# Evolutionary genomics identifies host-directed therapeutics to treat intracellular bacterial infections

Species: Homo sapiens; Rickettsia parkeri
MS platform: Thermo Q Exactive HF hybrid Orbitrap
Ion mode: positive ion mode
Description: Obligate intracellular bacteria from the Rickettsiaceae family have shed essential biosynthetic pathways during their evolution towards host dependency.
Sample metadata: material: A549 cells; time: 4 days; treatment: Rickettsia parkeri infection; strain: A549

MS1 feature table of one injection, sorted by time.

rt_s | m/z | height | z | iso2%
724 | 247.4777 | 2.2e6 | - | -
724 | 906.8859 | 2.0e6 | 1 | -
724 | 958.9194 | 1.8e6 | 1 | -
724 | 1016.0711 | 1.4e6 | - | -
724 | 301.7984 | 1.2e6 | - | -
724 | 438.3793 | 9.7e5 | - | -
724 | 1035.8712 | 9.2e5 | - | -
724 | 301.7879 | 2.0e6 | - | -
724 | 436.2545 | 2.0e6 | - | -
724 | 603.5348 | 1.1e6 | 1 | -
724 | 1241.0213 | 9.3e5 | 1 | -
725 | 1032.9877 | 9.2e6 | 1 | 25
725 | 932.9036 | 2.9e6 | 1 | -
725 | 936.8955 | 2.6e6 | 1 | 37
725 | 240.7233 | 1.0e6 | - | -
725 | 240.7309 | 7.7e5 | - | -
725 | 967.8688 | 2.4e6 | - | -
725 | 766.5818 | 1.4e6 | - | -
725 | 689.6444 | 1.3e6 | 1 | -
726 | 997.9356 | 5.0e6 | - | -
726 | 1034.9441 | 2.2e6 | 1 | -
726 | 994.8806 | 2.0e6 | - | -
726 | 1151.0668 | 1.5e6 | 1 | -
726 | 984.9346 | 9.6e5 | 1 | -
726 | 1092.9846 | 7.4e6 | 1 | -
726 | 1118.9965 | 3.3e6 | 1 | -
726 | 1137.0535 | 1.2e6 | 1 | -
726 | 664.5880 | 1.1e6 | - | -
726 | 673.6495 | 8.1e5 | 1 | -
726 | 1008.9353 | 2.3e6 | 1 | -
727 | 1018.0004 | 3.4e6 | - | -
727 | 1057.0328 | 2.5e6 | 1 | -
727 | 1007.8972 | 9.5e5 | - | -
727 | 1031.0117 | 4.9e6 | 1 | -
727 | 1054.9722 | 3.8e6 | 1 | -
727 | 1004.9970 | 3.0e6 | 1 | 33
727 | 951.8714 | 1.9e6 | 1 | 25
727 | 675.6652 | 1.3e6 | - | -
727 | 925.8554 | 1.3e6 | 1 | -
727 | 647.6345 | 1.3e6 | 1 | -
727 | 929.8895 | 1.1e6 | - | -
727 | 1365.1444 | 9.7e5 | 1 | 54
727 | 950.9135 | 8.3e5 | - | -
728 | 1281.0528 | 5.0e6 | 1 | 44
728 | 751.5626 | 4.2e6 | - | -
728 | 894.8863 | 2.0e6 | 1 | 23
728 | 1074.9761 | 1.6e6 | 1 | -
728 | 1010.9481 | 1.4e6 | 1 | -
728 | 1080.9818 | 1.3e6 | 1 | -
728 | 535.5089 | 9.8e5 | 1 | -
728 | 1351.1309 | 9.8e5 | 1 | 57
728 | 1145.0146 | 9.0e5 | 1 | -
728 | 903.8740 | 8.3e5 | 1 | -
728 | 851.7891 | 8.2e5 | - | -
728 | 1133.0611 | 1.7e6 | 1 | -
728 | 1027.9030 | 9.2e5 | 1 | -
729 | 1113.0522 | 7.9e6 | 1 | -
729 | 876.8020 | 3.3e6 | 1 | -
729 | 1107.0466 | 2.4e6 | 1 | -
729 | 1139.0671 | 2.2e6 | 1 | -
729 | 1153.0830 | 2.2e6 | 1 | -
729 | 905.8352 | 9.6e5 | - | -
729 | 1083.0424 | 8.6e5 | 1 | -
729 | 998.9472 | 8.4e6 | 1 | -
729 | 1127.0674 | 8.1e6 | 1 | -
729 | 1094.9994 | 6.9e6 | 1 | -
729 | 1021.9144 | 3.2e6 | - | -
729 | 1093.0296 | 1.8e6 | 1 | -
729 | 874.7855 | 1.1e6 | 1 | -
729 | 778.5902 | 8.8e5 | - | -
729 | 1062.9740 | 8.0e5 | - | -
730 | 1061.0198 | 9.4e6 | 1 | 29
730 | 960.9357 | 4.2e6 | 1 | -
730 | 986.9534 | 1.8e6 | 1 | -
730 | 301.7966 | 1.5e6 | - | -
730 | 254.2346 | 1.4e6 | 2 | -
730 | 475.4151 | 1.2e6 | 1 | -
730 | 254.4854 | 1.1e6 | - | -
730 | 254.2432 | 1.0e6 | 2 | -
730 | 1413.2431 | 9.9e5 | 1 | -
730 | 806.7740 | 8.7e5 | 1 | -
730 | 254.4939 | 8.6e5 | - | -
730 | 1075.0359 | 1.0e7 | 1 | 26
730 | 1543.4852 | 5.6e6 | 1 | 70
730 | 780.7600 | 2.8e6 | 1 | -
730 | 934.9181 | 2.5e6 | 1 | 31
730 | 995.8987 | 2.0e6 | - | -
730 | 610.5413 | 1.4e6 | - | -
730 | 965.9316 | 1.3e6 | 1 | -
730 | 478.3897 | 1.3e6 | - | -
730 | 848.7704 | 1.3e6 | 1 | -
730 | 338.3420 | 1.1e6 | 1 | -
730 | 1569.5015 | 9.6e5 | 1 | -
730 | 906.8451 | 8.2e5 | - | -
730 | 225.2094 | 8.0e5 | - | -
730 | 247.7308 | 7.8e5 | - | -
730 | 1050.9776 | 1.0e7 | 1 | -
730 | 1121.0144 | 3.7e6 | 1 | -
730 | 1036.9628 | 2.2e6 | 1 | -
730 | 1012.9656 | 1.7e6 | 1 | -
